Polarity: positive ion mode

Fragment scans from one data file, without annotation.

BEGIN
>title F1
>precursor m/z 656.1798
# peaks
357.0799 / 61, 369.3474 / 430, 425.0683 / 68, 573.2565 / 1000, 581.3447 / 481
596.2424 / 131, 609.1852 / 144, 621.3206 / 149, 623.2893 / 788, 627.2521 / 410
649.3996 / 577, 653.2615 / 655
END

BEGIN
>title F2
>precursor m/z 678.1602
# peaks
369.3474 / 430, 425.0683 / 68, 573.2565 / 1000, 609.1852 / 144, 649.3996 / 577
678.1593 / 321
END

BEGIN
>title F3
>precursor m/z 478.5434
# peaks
162.1128 / 54, 218.1389 / 19, 236.1524 / 1000, 236.2822 / 31, 391.2865 / 14
418.3502 / 12, 431.2760 / 23, 434.3605 / 34, 459.3551 / 176
END

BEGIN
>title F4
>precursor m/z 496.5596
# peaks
162.1128 / 54, 218.1389 / 19, 236.1524 / 1000, 236.2822 / 31, 391.2865 / 14
418.3502 / 12, 431.2760 / 23, 434.3605 / 34, 459.3551 / 176, 478.3540 / 647
496.5582 / 51
END

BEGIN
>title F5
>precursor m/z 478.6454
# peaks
162.1128 / 54, 218.1389 / 19, 236.1524 / 1000, 236.2822 / 31, 391.2865 / 14
434.3605 / 34, 459.3551 / 176
END

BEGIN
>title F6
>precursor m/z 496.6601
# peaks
162.1128 / 54, 218.1389 / 19, 236.1524 / 1000, 236.2822 / 31, 391.2865 / 14
418.3502 / 12, 431.2760 / 23, 434.3605 / 34, 459.3551 / 176, 478.3540 / 647
496.6588 / 39
END

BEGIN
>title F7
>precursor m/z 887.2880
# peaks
669.3960 / 28, 696.3664 / 27, 705.4161 / 47, 723.4314 / 562, 726.5152 / 14
758.4454 / 49, 780.5128 / 34, 811.4720 / 37, 823.4354 / 12, 851.6331 / 1000
859.2940 / 36, 867.5208 / 444
END

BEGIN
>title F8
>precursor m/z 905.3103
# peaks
723.4314 / 1000, 767.4657 / 15, 811.4720 / 65, 823.4354 / 22, 867.5208 / 791
887.2908 / 19
END

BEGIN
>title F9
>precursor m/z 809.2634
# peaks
270.1281 / 71, 336.1741 / 260, 469.0831 / 43, 498.3012 / 124, 514.3322 / 247
535.3347 / 220, 594.4079 / 1000, 597.2168 / 47, 638.3981 / 56, 671.4770 / 375
708.4249 / 99, 722.4391 / 167, 765.4100 / 81, 777.4756 / 129
END

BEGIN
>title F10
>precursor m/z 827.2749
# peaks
296.1497 / 95, 306.2793 / 127, 473.1593 / 151, 514.2061 / 101, 535.3347 / 1000
638.3981 / 254, 644.4156 / 110, 743.3669 / 96, 747.3623 / 76, 756.4920 / 158
777.4756 / 585, 789.3776 / 103, 815.5229 / 86, 821.5159 / 438
END

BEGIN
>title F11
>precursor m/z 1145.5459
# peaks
494.3428 / 74, 949.4754 / 56, 1028.6053 / 1000
END

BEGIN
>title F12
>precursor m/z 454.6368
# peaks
162.1128 / 44, 218.1386 / 16, 236.1528 / 1000, 236.2829 / 37, 311.2618 / 11
367.2840 / 11, 386.3621 / 35, 410.3606 / 44, 414.3553 / 23, 424.3541 / 37
END

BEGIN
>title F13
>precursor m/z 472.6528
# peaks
128.1076 / 16, 162.1128 / 44, 218.1386 / 16, 236.1528 / 1000, 236.2829 / 37
368.3513 / 31, 386.3621 / 35, 391.2870 / 13, 410.3606 / 44, 414.3553 / 23
424.3541 / 37, 432.3701 / 110, 454.3551 / 627, 472.6527 / 38
END

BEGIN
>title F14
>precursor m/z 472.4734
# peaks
128.1076 / 16, 162.1128 / 44, 218.1386 / 16, 236.1528 / 1000, 236.2829 / 37
368.3513 / 31, 386.3621 / 35, 391.2870 / 13, 396.3398 / 12, 410.3606 / 44
414.3553 / 23, 424.3541 / 37, 432.3701 / 110, 454.3551 / 627
END

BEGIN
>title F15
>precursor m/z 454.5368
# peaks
135.0808 / 16, 162.1128 / 44, 218.1386 / 16, 236.1528 / 1000, 236.2829 / 37
311.2618 / 11, 367.2840 / 11, 386.3621 / 35, 396.3398 / 12, 410.3606 / 44
424.3541 / 37
END

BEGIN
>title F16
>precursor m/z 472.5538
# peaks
128.1076 / 16, 162.1128 / 44, 218.1386 / 16, 236.1528 / 1000, 236.2829 / 37
368.3513 / 31, 386.3621 / 35, 391.2870 / 13, 410.3606 / 44, 414.3553 / 23
424.3541 / 37, 432.3701 / 110, 454.3551 / 627, 472.5537 / 42
END

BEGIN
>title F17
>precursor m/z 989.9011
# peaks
113.0617 / 50, 355.1953 / 100, 393.3110 / 130, 617.4161 / 437, 941.6298 / 133
957.6251 / 416, 971.6038 / 143, 973.6226 / 1000, 979.6022 / 374
END

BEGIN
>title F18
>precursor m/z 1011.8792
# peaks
355.1953 / 11, 393.3110 / 15, 617.4161 / 50, 941.6298 / 15, 957.6251 / 47
971.6038 / 16, 973.6226 / 114, 979.6022 / 42, 989.6204 / 1000, 989.9022 / 21
990.0352 / 12, 995.6042 / 36
END

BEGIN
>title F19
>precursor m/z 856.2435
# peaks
129.0550 / 19, 253.1953 / 54, 579.3152 / 73, 608.3699 / 53, 635.4670 / 37
653.4322 / 214, 655.4436 / 115, 723.4324 / 1000, 730.4876 / 61, 745.4122 / 197
747.4004 / 60, 750.5052 / 36, 801.4231 / 158, 816.5103 / 29
END

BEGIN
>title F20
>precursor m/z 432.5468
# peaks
58.0652 / 49, 130.1228 / 95, 236.2803 / 155, 350.3385 / 82, 368.3512 / 554
386.3621 / 586, 410.3583 / 420, 414.3612 / 1000
END

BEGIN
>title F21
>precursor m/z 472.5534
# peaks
236.2803 / 24, 368.3512 / 87, 386.3621 / 92, 400.9841 / 30, 410.3583 / 66
414.3612 / 157, 432.3708 / 447, 454.3534 / 1000, 472.5533 / 82
END

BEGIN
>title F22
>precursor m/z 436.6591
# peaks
97.0650 / 30, 100.1126 / 21, 113.0602 / 20, 144.1040 / 1000, 158.1544 / 12
200.1291 / 113, 393.3034 / 270, 434.3403 / 64
END

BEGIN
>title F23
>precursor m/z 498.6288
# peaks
81.0702 / 26, 95.0860 / 45, 144.1040 / 150, 162.1131 / 54, 200.1291 / 17
218.1393 / 20, 236.1567 / 596, 236.2821 / 48, 393.3034 / 41, 433.2927 / 41
436.3752 / 228, 480.3749 / 1000, 480.5623 / 39, 480.6590 / 34
END

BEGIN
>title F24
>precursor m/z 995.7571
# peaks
480.3675 / 45, 498.3848 / 792, 498.5749 / 35, 498.6762 / 27, 520.3619 / 224
995.7556 / 1000
END

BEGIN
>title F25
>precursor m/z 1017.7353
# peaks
480.3675 / 45, 498.5749 / 35, 498.6762 / 27, 520.3619 / 224, 995.7556 / 1000
996.0359 / 22, 996.1711 / 14, 1017.7342 / 355
END

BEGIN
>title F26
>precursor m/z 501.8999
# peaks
95.0860 / 36, 144.1040 / 120, 162.1131 / 43, 236.1567 / 476, 236.2821 / 38
393.3034 / 32, 433.2927 / 33, 480.3749 / 799, 480.5623 / 31, 480.6590 / 27
498.3871 / 1000, 498.4321 / 48, 498.5799 / 77, 498.6774 / 66
END

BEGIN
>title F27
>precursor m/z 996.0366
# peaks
480.3675 / 200, 498.5749 / 156, 498.6762 / 120, 520.3619 / 1000, 996.0359 / 98
END

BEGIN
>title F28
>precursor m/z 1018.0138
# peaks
480.3675 / 45, 498.5749 / 35, 498.6762 / 27, 520.3619 / 224, 995.7556 / 1000
996.0359 / 22, 996.1711 / 14
END

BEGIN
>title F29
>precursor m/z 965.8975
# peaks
320.1615 / 37, 369.3113 / 49, 373.2081 / 51, 593.4165 / 151, 783.5446 / 81
835.5514 / 51, 846.6069 / 58, 917.6299 / 53, 933.6260 / 163, 939.6125 / 53
947.6041 / 47, 949.6214 / 321, 955.6060 / 97, 957.5478 / 1000
END

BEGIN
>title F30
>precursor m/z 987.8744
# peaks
369.3113 / 14, 373.2081 / 15, 593.4165 / 43, 783.5446 / 23, 835.5514 / 15
917.6299 / 15, 933.6260 / 47, 939.6125 / 15, 947.6041 / 14, 949.6214 / 92
955.6060 / 28, 965.6201 / 1000, 965.8979 / 19, 971.6047 / 35
END

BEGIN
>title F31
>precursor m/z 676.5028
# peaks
330.3370 / 180, 624.4449 / 272, 676.5027 / 1000
END

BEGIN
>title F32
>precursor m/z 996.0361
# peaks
480.3674 / 55, 498.5748 / 84, 498.6765 / 57, 499.3827 / 1000, 520.3613 / 821
996.0330 / 43
END

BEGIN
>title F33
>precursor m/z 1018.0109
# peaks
480.3674 / 19, 498.5748 / 29, 498.6765 / 19, 499.3827 / 343, 995.7529 / 1000
996.0330 / 15
END

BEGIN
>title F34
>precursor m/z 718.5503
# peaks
718.5497 / 1000
END

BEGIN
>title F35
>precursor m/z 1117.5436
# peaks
569.2250 / 15, 587.2356 / 32, 831.5494 / 14, 1046.5884 / 1000, 1047.5461 / 83
1062.5582 / 10, 1088.5963 / 36, 1103.5669 / 35, 1114.5328 / 25, 1115.5020 / 17
1117.5432 / 179
END

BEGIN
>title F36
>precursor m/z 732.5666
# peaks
463.2809 / 22, 732.5660 / 1000
END

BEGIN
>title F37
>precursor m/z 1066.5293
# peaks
463.2809 / 32, 987.5578 / 99, 989.5667 / 289, 1040.5106 / 1000, 1066.5275 / 192
END

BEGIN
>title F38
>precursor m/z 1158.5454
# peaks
540.3900 / 1000, 562.3706 / 165, 587.2344 / 22, 804.2098 / 13, 1046.5857 / 340
1079.7722 / 655, 1103.5608 / 40
END

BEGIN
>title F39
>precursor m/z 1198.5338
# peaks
540.3900 / 1000, 804.2098 / 13, 1079.7722 / 655
END

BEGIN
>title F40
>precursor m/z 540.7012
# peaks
89.0601 / 25, 260.1515 / 132, 278.1649 / 424, 278.3044 / 16, 475.3044 / 115
511.3840 / 31, 528.4121 / 22, 533.3707 / 1000, 533.5696 / 30, 533.6751 / 17
540.6996 / 35
END

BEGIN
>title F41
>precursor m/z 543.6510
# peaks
89.0601 / 22, 220.1312 / 13, 260.1515 / 120, 278.1649 / 385, 278.3044 / 15
475.3044 / 104, 511.3840 / 28, 528.4121 / 20, 540.3954 / 1000, 540.4438 / 22
540.5082 / 13, 540.5969 / 54, 540.6996 / 32
END

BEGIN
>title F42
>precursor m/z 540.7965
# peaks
260.1515 / 132, 278.1649 / 424, 278.3044 / 16, 475.3044 / 115, 511.3840 / 31
528.4121 / 22, 533.3707 / 1000, 533.5696 / 30, 533.6751 / 17, 540.7945 / 10
END

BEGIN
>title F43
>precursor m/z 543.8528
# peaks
89.0601 / 22, 220.1312 / 13, 260.1515 / 120, 278.1649 / 385, 278.3044 / 15
475.3044 / 104, 511.3840 / 28, 528.4121 / 20, 540.3954 / 1000, 540.4438 / 22
540.5082 / 13, 540.5969 / 54, 540.6996 / 32
END

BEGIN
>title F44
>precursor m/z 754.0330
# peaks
366.0383 / 414, 443.9204 / 322, 543.0652 / 303, 574.9546 / 1000
END

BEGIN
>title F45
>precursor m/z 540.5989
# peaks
89.0601 / 25, 220.1312 / 15, 260.1515 / 132, 278.1649 / 424, 278.3044 / 16
475.3044 / 115, 511.3840 / 31, 528.4121 / 22, 533.3707 / 1000, 533.5696 / 30
533.6751 / 17, 540.5969 / 59
END

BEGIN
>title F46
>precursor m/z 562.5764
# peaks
89.0601 / 22, 260.1515 / 120, 278.1649 / 385, 278.3044 / 15, 475.3044 / 104
511.3840 / 28, 528.4121 / 20, 533.5696 / 28, 533.6751 / 15, 540.3954 / 1000
540.4438 / 22, 540.5969 / 54, 540.6996 / 32, 549.3405 / 47
END

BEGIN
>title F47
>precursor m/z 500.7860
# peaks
162.1132 / 74, 218.1392 / 17, 236.1543 / 1000, 236.2298 / 15, 236.2824 / 49
339.2893 / 16, 395.3165 / 25, 419.3138 / 29, 435.3093 / 152, 438.3937 / 69
482.3874 / 918, 482.5765 / 29, 482.6781 / 17, 483.2933 / 282
END

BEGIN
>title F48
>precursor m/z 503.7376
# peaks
162.1132 / 47, 236.1543 / 633, 236.2824 / 31, 395.3165 / 16, 419.3138 / 18
435.3093 / 96, 438.3937 / 44, 482.3874 / 581, 482.5765 / 19, 483.2933 / 178
500.4012 / 1000, 500.4464 / 24, 500.5928 / 52, 500.6918 / 42
END

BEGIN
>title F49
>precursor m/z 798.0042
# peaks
443.9204 / 322, 543.0652 / 303, 574.9546 / 1000, 595.9764 / 961, 607.0485 / 348
END

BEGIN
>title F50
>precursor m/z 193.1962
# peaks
113.0385 / 1000
END

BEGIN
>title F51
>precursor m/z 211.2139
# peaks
113.0385 / 1000
END

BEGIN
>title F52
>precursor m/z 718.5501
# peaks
360.2740 / 1000
END

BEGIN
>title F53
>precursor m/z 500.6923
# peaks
218.1384 / 16, 236.1522 / 1000, 386.3649 / 14, 419.3136 / 35, 435.3093 / 269
438.3931 / 33, 452.3838 / 12, 472.3648 / 182, 482.3859 / 846
END

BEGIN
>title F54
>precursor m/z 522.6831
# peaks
236.1522 / 462, 419.3136 / 16, 435.3093 / 124, 482.3859 / 391, 496.3928 / 19
500.3992 / 1000, 500.5904 / 35, 500.6925 / 26
END

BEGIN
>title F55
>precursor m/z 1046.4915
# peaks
620.1737 / 1000, 746.5808 / 16
END

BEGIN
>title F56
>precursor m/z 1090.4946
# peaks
620.1737 / 1000, 746.5808 / 16, 996.4866 / 284
END

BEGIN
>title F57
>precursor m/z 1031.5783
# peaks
359.2164 / 11, 839.6268 / 47, 955.5613 / 9, 965.6164 / 42, 1031.5778 / 1000
END

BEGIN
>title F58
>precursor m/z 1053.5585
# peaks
359.2164 / 11, 897.6694 / 23, 1031.5778 / 1000, 1047.5490 / 12
END

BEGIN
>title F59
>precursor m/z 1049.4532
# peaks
562.1345 / 44, 580.1455 / 127, 891.6369 / 35, 904.6556 / 10, 927.5279 / 42
929.5440 / 68, 938.4481 / 138, 956.4587 / 124, 974.4715 / 156, 1014.4619 / 19
1027.5179 / 85, 1032.4745 / 1000
END

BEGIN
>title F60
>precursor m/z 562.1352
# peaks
163.1123 / 26, 411.3579 / 28, 446.3414 / 31, 467.3100 / 32, 515.3241 / 1000
515.5193 / 25, 515.6223 / 14, 521.2915 / 43, 531.2892 / 27, 531.3649 / 834
555.3150 / 37
END
